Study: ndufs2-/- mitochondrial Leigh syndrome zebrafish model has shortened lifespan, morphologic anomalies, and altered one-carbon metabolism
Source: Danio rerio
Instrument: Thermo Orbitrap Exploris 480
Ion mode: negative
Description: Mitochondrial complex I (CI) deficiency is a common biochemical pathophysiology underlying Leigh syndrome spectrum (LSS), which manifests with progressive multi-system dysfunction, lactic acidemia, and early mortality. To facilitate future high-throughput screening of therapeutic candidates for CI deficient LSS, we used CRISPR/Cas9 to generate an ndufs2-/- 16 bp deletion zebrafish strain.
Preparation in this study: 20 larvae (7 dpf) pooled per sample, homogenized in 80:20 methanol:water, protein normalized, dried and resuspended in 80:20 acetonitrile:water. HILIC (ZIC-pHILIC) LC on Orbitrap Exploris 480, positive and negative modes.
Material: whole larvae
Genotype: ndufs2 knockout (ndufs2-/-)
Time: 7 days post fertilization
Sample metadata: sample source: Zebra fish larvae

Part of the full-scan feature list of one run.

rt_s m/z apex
462 1126.123 3.2e5
462 206.011 3.0e5
462 646.049 2.6e5
462 662.023 2.4e5
462 144.031 2.2e5
462 288.977 1.8e5
464 406.105 1.8e6
464 248.060 1.3e6
464 173.082 8.7e5
464 377.090 8.6e5
464 187.109 6.7e5
464 294.084 5.8e5
464 403.070 4.8e5
464 207.067 4.1e5
464 363.080 3.9e5
464 388.086 3.9e5
464 490.151 3.5e5
464 312.051 3.4e5
464 451.127 3.4e5
464 96.976 3.4e5
464 418.001 2.7e5
464 376.094 2.2e5
464 241.181 2.0e5
464 180.067 1.8e5
464 223.073 1.6e5
464 144.067 1.5e5
464 187.036 1.4e5
465 365.136 7.2e5
465 125.036 6.0e5
465 134.895 5.3e5
465 207.030 5.2e5
465 324.111 3.8e5
465 156.998 3.7e5
465 240.074 3.3e5
465 305.082 3.2e5
465 279.234 2.7e5
465 293.033 2.1e5
465 122.025 2.1e5
465 298.247 1.6e5
465 136.991 1.6e5
467 109.041 1.4e6
467 146.059 1.2e6
467 181.039 9.1e5
467 1037.147 5.7e5
467 270.077 5.2e5
467 199.002 3.1e5
467 183.036 2.5e5
467 554.248 2.4e5
467 433.975 1.9e5
467 257.115 1.7e5
468 323.038 2.1e6
468 466.124 1.5e6
468 292.059 9.3e5
468 203.021 8.3e5
468 377.086 7.7e5
468 227.065 7.4e5
468 126.031 6.0e5
468 227.202 5.6e5
468 912.133 4.7e5
468 308.033 4.2e5
468 205.018 4.2e5
468 665.070 4.0e5
468 354.033 4.0e5
468 291.132 4.0e5
468 101.072 3.1e5
468 177.041 2.9e5
468 218.995 2.7e5
468 162.983 2.7e5
468 188.068 2.5e5
468 166.044 2.3e5
468 275.054 2.3e5
468 487.179 2.2e5
468 84.046 2.2e5
468 378.098 1.8e5
468 1059.129 1.7e5
469 379.136 7.9e5
469 313.114 7.9e5
469 167.044 6.7e5
469 341.109 6.3e5
469 541.052 4.0e5
469 1059.044 3.9e5
469 243.039 2.4e5
469 793.173 2.4e5
469 171.139 2.4e5
469 225.052 2.3e5
469 401.131 2.2e5
469 199.134 2.1e5
471 809.100 1.0e6
471 698.080 9.9e5
471 576.032 9.1e5
471 720.062 6.1e5
471 808.172 5.4e5
471 934.115 4.7e5
471 166.029 3.2e5
471 329.088 2.5e5
471 350.103 2.5e5
471 319.079 2.0e5
471 598.014 1.6e5
471 169.087 1.4e5
471 687.052 1.4e5
